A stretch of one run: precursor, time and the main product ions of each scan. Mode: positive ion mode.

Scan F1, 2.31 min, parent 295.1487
86.049 [100], 110.029 [8], 119.009 [12], 120.041 [9],
123.005 [19], 136.039 [84], 147.010 [8], 165.023 [40],
182.053 [20], 194.973 [8]

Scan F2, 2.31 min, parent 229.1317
70.013 [32], 71.017 [3], 72.030 [17], 82.017 [3],
84.034 [9], 86.049 [55], 110.029 [7], 110.054 [8],
116.030 [100], 117.034 [6]

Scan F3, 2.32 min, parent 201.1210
70.013 [18], 86.050 [46], 98.931 [100], 116.030 [38],
116.946 [70], 130.060 [19], 134.960 [60], 152.973 [40],
158.061 [21], 175.089 [77]

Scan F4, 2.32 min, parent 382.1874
70.014 [8], 101.027 [11], 110.030 [11], 128.070 [18],
129.065 [28], 136.039 [25], 165.022 [8], 173.098 [100],
174.101 [8], 182.053 [9]

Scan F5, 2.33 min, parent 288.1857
70.014 [55], 84.034 [100], 86.049 [65], 110.029 [89],
115.047 [32], 116.031 [63], 120.040 [39], 129.064 [92],
158.060 [29], 175.089 [99]

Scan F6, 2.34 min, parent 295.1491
84.033 [17], 86.049 [100], 98.932 [13], 110.030 [15],
123.005 [16], 129.065 [15], 136.039 [82], 150.935 [13],
165.023 [42], 182.053 [24]

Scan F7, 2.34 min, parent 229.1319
70.014 [27], 72.031 [6], 84.032 [18], 86.050 [61],
110.031 [9], 110.056 [8], 116.030 [100], 117.035 [5],
120.041 [5], 129.065 [19]

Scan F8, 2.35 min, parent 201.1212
70.013 [14], 86.049 [37], 98.931 [100], 110.031 [16],
116.030 [24], 116.946 [86], 130.060 [15], 134.960 [68],
152.973 [43], 175.089 [56]

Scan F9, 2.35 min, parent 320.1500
84.034 [20], 86.049 [35], 104.011 [28], 110.030 [28],
120.041 [45], 129.064 [37], 136.039 [14], 172.085 [100],
217.113 [53], 244.145 [18]

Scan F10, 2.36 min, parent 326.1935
70.014 [26], 84.033 [13], 86.049 [19], 110.029 [25],
116.031 [27], 120.041 [16], 129.065 [15], 186.899 [11],
213.099 [100], 214.101 [11]

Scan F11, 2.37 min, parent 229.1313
70.014 [51], 72.029 [16], 82.018 [7], 84.033 [44],
86.049 [48], 110.029 [21], 110.054 [14], 111.050 [8],
116.031 [100], 129.066 [25]

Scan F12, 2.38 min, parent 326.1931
70.014 [32], 84.033 [15], 86.049 [20], 110.029 [32],
116.030 [31], 120.042 [14], 129.065 [24], 136.039 [9],
186.901 [10], 213.099 [100]

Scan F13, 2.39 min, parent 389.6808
110.029 [100], 116.030 [30], 129.065 [31], 143.083 [66],
171.082 [29], 227.079 [40], 230.116 [57], 267.089 [35],
355.175 [37], 356.134 [32]

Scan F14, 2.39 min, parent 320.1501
70.014 [28], 84.033 [39], 86.050 [48], 104.010 [26],
110.030 [62], 120.042 [50], 129.064 [52], 136.039 [31],
172.085 [100], 217.113 [45]

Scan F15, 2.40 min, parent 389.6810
110.030 [100], 116.030 [37], 129.065 [42], 143.083 [61],
199.081 [28], 227.079 [39], 230.116 [74], 267.090 [31],
307.151 [31], 355.175 [41]

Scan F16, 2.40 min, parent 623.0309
393.961 [15], 413.967 [13], 415.963 [11], 455.980 [17],
475.988 [19], 477.983 [32], 540.003 [86], 541.006 [11],
558.013 [28], 623.031 [100]

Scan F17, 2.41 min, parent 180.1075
72.030 [9], 84.033 [100], 85.038 [3], 86.050 [12],
91.008 [6], 98.931 [6], 100.961 [5], 116.946 [4],
129.064 [25], 134.959 [4]

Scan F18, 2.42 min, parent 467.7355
102.011 [12], 110.030 [100], 116.030 [19], 129.065 [12],
156.043 [14], 267.091 [14], 327.201 [23], 410.201 [18],
419.208 [13], 467.736 [25]

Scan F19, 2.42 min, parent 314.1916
70.014 [87], 72.030 [19], 110.029 [60], 129.064 [20],
149.026 [31], 169.103 [100], 194.972 [20], 197.101 [19],
215.114 [42], 228.158 [19]

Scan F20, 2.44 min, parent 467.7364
70.014 [12], 84.033 [11], 110.029 [100], 116.031 [22],
129.065 [16], 136.038 [13], 156.044 [16], 327.199 [18],
410.202 [11], 467.737 [18]

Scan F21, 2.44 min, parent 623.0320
393.961 [12], 413.969 [10], 415.963 [11], 455.981 [11],
475.989 [14], 477.984 [26], 540.003 [70], 541.005 [8],
558.014 [24], 623.033 [100]

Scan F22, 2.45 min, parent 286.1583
70.014 [100], 84.033 [43], 86.049 [38], 110.029 [74],
112.045 [23], 120.041 [31], 127.049 [18], 129.065 [61],
136.039 [18], 183.120 [61]

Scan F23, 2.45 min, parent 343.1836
70.014 [6], 84.033 [5], 86.049 [9], 110.030 [12],
120.041 [100], 121.044 [9], 127.049 [7], 129.064 [9],
136.037 [5], 265.135 [14]

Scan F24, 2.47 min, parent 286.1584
70.014 [93], 84.033 [44], 86.049 [59], 110.030 [100],
120.040 [34], 127.047 [25], 129.065 [74], 136.040 [25],
175.087 [23], 183.120 [32]

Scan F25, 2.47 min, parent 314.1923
70.014 [84], 84.034 [38], 86.049 [85], 110.029 [100],
129.065 [65], 136.039 [34], 149.026 [74], 169.103 [75],
194.973 [50], 215.115 [32]

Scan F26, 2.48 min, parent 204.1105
84.033 [22], 86.050 [6], 103.011 [25], 110.029 [5],
120.041 [100], 121.046 [5], 130.049 [24], 147.078 [7],
160.970 [10], 181.004 [5]

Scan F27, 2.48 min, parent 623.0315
393.960 [12], 413.969 [10], 415.965 [10], 455.982 [12],
475.988 [13], 477.984 [25], 540.003 [77], 541.005 [9],
558.015 [27], 623.032 [100]

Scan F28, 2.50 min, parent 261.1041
70.014 [23], 98.931 [27], 107.007 [100], 110.030 [20],
116.945 [25], 120.041 [76], 134.960 [22], 136.039 [100],
154.041 [50], 155.048 [31]

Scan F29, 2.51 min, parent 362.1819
84.033 [26], 86.049 [32], 110.030 [85], 116.030 [56],
129.065 [100], 136.039 [20], 188.042 [14], 211.095 [14],
239.092 [30], 353.145 [24]

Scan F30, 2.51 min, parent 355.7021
70.013 [35], 84.034 [25], 86.049 [30], 110.030 [45],
129.064 [100], 136.039 [23], 183.120 [45], 226.132 [34],
315.187 [36], 331.103 [24]

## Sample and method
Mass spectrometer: impact HD
Study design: Four DSMZ bacterial strains were cultured in four DSMZ media at two temperatures and extracted with methanol or water by C18 SPE. The exometabolome was profiled by LC-MS/MS to validate the predicted ngercheumicin nonribosomal peptide cluster of Photobacterium galatheae.
This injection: setting: growth temperature 28 C; extract: methanol; run type: medium control; medium: DSMZ medium 830
Project: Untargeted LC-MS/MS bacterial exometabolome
